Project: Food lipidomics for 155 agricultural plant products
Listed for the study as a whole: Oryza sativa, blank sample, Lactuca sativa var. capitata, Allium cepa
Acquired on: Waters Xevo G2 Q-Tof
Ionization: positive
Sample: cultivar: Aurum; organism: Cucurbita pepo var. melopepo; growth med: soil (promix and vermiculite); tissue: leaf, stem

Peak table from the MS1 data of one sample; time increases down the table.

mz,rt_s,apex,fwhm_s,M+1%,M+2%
997.967,669,4.7e2,3,-,-
714.517,669,3.6e2,6,-,-
171.149,669,3.4e2,4,-,-
941.891,669,3.7e2,9,-,-
1022.941,669,9.5e2,6,-,-
573.488,669,3.4e2,5,-,-
715.443,669,3.0e2,4,-,-
940.904,670,8.7e2,4,-,-
279.160,670,4.2e2,6,-,-
338.341,671,3.2e2,8,-,-
129.101,671,3.6e2,8,-,-
167.038,671,3.1e2,7,-,-
1071.797,672,1.2e3,8,74,-
190.959,672,1.0e3,11,-,-
149.929,672,8.2e2,4,-,-
997.947,672,5.2e2,6,-,-
987.899,673,6.8e2,6,70,-
712.490,673,8.2e2,7,-,-
987.876,673,8.0e2,7,58,-
710.473,673,5.2e2,9,-,-
690.517,673,5.1e2,6,-,-
688.687,673,4.3e2,8,-,-
410.395,673,3.6e2,4,-,-
1100.009,673,3.3e2,4,-,-
207.154,673,3.1e2,7,-,-
893.543,674,6.0e2,8,-,-
688.485,674,1.1e3,7,-,-
983.786,674,6.4e2,4,-,-
704.708,674,4.5e2,5,-,-
693.423,674,4.0e2,4,-,-
1087.990,675,9.3e2,7,-,-
1137.826,675,6.1e2,6,-,-
338.352,675,5.0e2,3,-,-
1010.952,675,4.0e2,6,85,34
167.031,675,3.1e2,3,-,-
1089.022,675,3.1e2,4,-,-
918.870,676,4.4e2,4,-,-
619.614,676,4.2e2,6,-,-
671.453,676,4.1e2,6,-,-
987.862,676,3.7e2,3,-,-
713.486,676,3.5e2,5,-,-
427.375,676,3.4e2,8,-,-
409.380,677,1.0e3,11,-,-
690.505,677,7.7e2,8,-,-
871.589,677,6.8e2,5,-,-
1138.839,677,4.2e2,2,-,-
1135.817,677,5.3e2,5,-,-
190.955,677,5.2e2,5,-,-
1088.996,678,6.3e2,2,80,-
1049.955,678,5.7e2,7,-,-
798.789,678,5.0e2,4,-,-
575.511,678,3.4e2,5,-,-
171.133,678,3.2e2,5,-,-
188.961,679,1.1e3,2,-,-
688.492,679,1.1e3,4,-,-
918.906,679,8.1e2,3,56,-
1052.960,679,4.6e2,10,-,-
158.154,679,4.0e2,2,-,-
1245.053,679,9.6e2,5,35,-
1006.893,679,4.8e2,1,-,-
894.536,679,4.4e2,2,-,-
1052.915,679,3.0e2,3,-,-
772.781,679,5.6e2,2,-,-
1035.982,679,5.0e2,3,-,-
1025.926,679,4.4e2,4,-,-
1074.785,679,3.1e2,2,-,-
756.545,679,6.2e2,5,47,-
689.485,679,5.0e2,7,-,-
1136.827,679,4.1e2,7,-,-
712.459,680,5.9e2,1,-,-
207.161,680,3.8e2,2,-,-
1244.048,680,9.7e2,7,-,-
1245.068,680,8.0e2,3,-,-
1034.952,680,6.0e2,4,65,-
410.388,680,5.0e2,5,-,-
279.159,680,4.1e2,3,-,-
693.444,680,4.6e2,3,-,-
758.552,680,3.1e2,1,-,-
712.506,680,7.1e2,3,-,-
984.951,680,6.5e2,1,-,-
241.202,680,4.4e2,2,-,-
149.932,681,1.0e3,4,-,-
962.866,681,4.3e2,2,-,-
671.471,681,4.5e2,2,-,-
715.508,681,2.9e2,2,-,-
688.484,681,1.3e3,5,-,-
129.101,681,7.8e2,4,-,-
171.151,681,3.0e2,4,-,-
118.087,682,4.9e2,2,-,-
536.436,682,4.6e2,5,-,-
1072.986,682,4.4e2,1,-,-
1048.943,682,3.8e2,2,-,-
111.094,682,3.0e2,2,-,-
1195.103,682,3.0e2,2,66,-
772.792,682,8.7e2,4,-,-
890.854,682,2.8e2,2,-,-
871.557,682,8.6e2,2,-,-
937.880,682,5.8e2,7,-,-
691.502,682,3.1e2,1,-,-
663.613,682,3.2e2,4,-,-
188.960,683,9.2e2,5,-,-
872.580,683,4.4e2,3,-,-
977.897,683,4.8e2,5,-,-
712.488,683,4.6e2,4,-,-
241.207,683,3.8e2,3,-,-
717.449,683,3.6e2,2,-,-
392.294,683,2.9e2,2,-,-
338.341,683,3.5e2,4,-,-
1244.072,684,6.0e2,1,-,-
671.463,684,4.2e2,4,-,-
1008.933,684,3.7e2,1,-,-
139.125,684,2.8e2,4,-,-
693.439,684,5.6e2,3,-,-
938.869,684,3.1e2,2,-,-
714.503,684,7.0e2,2,26,-
936.859,684,6.0e2,4,-,-
963.905,684,3.0e2,2,-,-
872.586,685,5.5e2,4,-,-
933.907,685,6.4e2,2,-,-
690.512,685,5.3e2,3,-,-
871.547,685,7.6e2,3,-,-
190.956,685,7.5e2,3,-,-
938.887,686,4.1e2,2,-,-
710.471,686,7.0e2,9,50,-
183.147,686,4.3e2,2,-,-
978.915,686,4.0e2,2,-,-
710.455,686,3.8e2,1,-,-
716.511,686,2.9e2,2,-,-
149.932,686,9.5e2,11,-,-
984.919,686,3.5e2,1,-,-
338.348,687,3.7e2,2,-,-
1034.965,687,3.0e2,4,-,-
1306.207,687,4.9e2,2,-,-
693.451,687,4.1e2,3,-,-
973.933,687,3.4e2,2,-,-
691.498,687,3.0e2,2,-,-
716.526,687,2.9e2,3,-,-
170.130,688,1.3e3,19,-,-
984.951,688,6.0e2,1,-,-
934.937,688,5.0e2,2,-,-
171.149,688,4.9e2,5,-,-
118.087,688,4.0e2,3,-,-
982.930,688,1.3e3,7,-,-
149.936,688,5.8e2,3,-,-
279.161,688,4.0e2,1,-,-
695.466,688,3.9e2,5,-,-
671.460,688,3.2e2,2,-,-
689.484,688,6.7e2,4,-,-
694.452,688,3.5e2,3,-,-
871.572,689,9.3e2,5,-,-
190.954,689,8.4e2,1,-,-
130.048,689,3.3e2,2,-,-
942.921,689,2.8e2,2,-,-
983.932,689,1.1e3,7,-,-
1034.986,689,4.9e2,2,36,-
973.953,689,3.8e2,2,-,-
756.552,690,3.7e2,5,-,-
758.549,690,3.0e2,1,-,-
147.929,690,9.1e2,2,-,-
697.483,690,3.6e2,2,-,-
207.157,690,6.3e2,4,-,-
688.491,690,1.1e3,10,51,-
710.480,690,6.3e2,1,-,-
892.542,690,3.7e2,2,-,-
894.532,690,3.3e2,3,-,-
139.124,690,3.2e2,2,-,-
712.490,691,6.9e2,4,-,-
934.922,691,9.1e2,3,-,-
671.451,691,5.9e2,1,-,-
209.082,691,4.6e2,1,-,-
943.908,691,3.5e2,1,-,-
960.938,691,3.4e2,5,-,-
207.150,691,3.4e2,2,-,-
147.938,691,3.0e2,2,-,-
933.929,692,1.2e3,4,-,-
934.907,692,3.5e2,3,-,-
714.512,692,5.5e2,1,-,-
671.461,692,3.9e2,1,-,-
716.514,692,3.2e2,3,-,-
209.080,692,3.0e2,1,-,-
392.287,693,5.4e2,3,-,-
942.893,693,3.5e2,7,-,-
717.433,693,3.1e2,1,-,-
959.929,693,1.1e3,3,-,-
688.505,693,5.3e2,2,-,-
872.541,693,4.6e2,2,-,-
710.494,693,4.4e2,2,-,-
1327.167,693,5.1e2,2,-,-
893.518,693,4.0e2,3,-,-
188.960,693,1.3e3,9,-,-
279.157,693,3.7e2,4,-,-
167.036,694,4.8e2,8,-,-
713.466,694,4.0e2,2,-,-
671.454,694,3.7e2,2,-,-
536.452,694,3.3e2,2,-,-
149.022,694,7.6e2,2,-,-
756.548,694,4.3e2,2,-,-
872.598,694,4.1e2,5,-,-
537.439,694,3.3e2,1,-,-
690.505,694,7.0e2,5,-,-
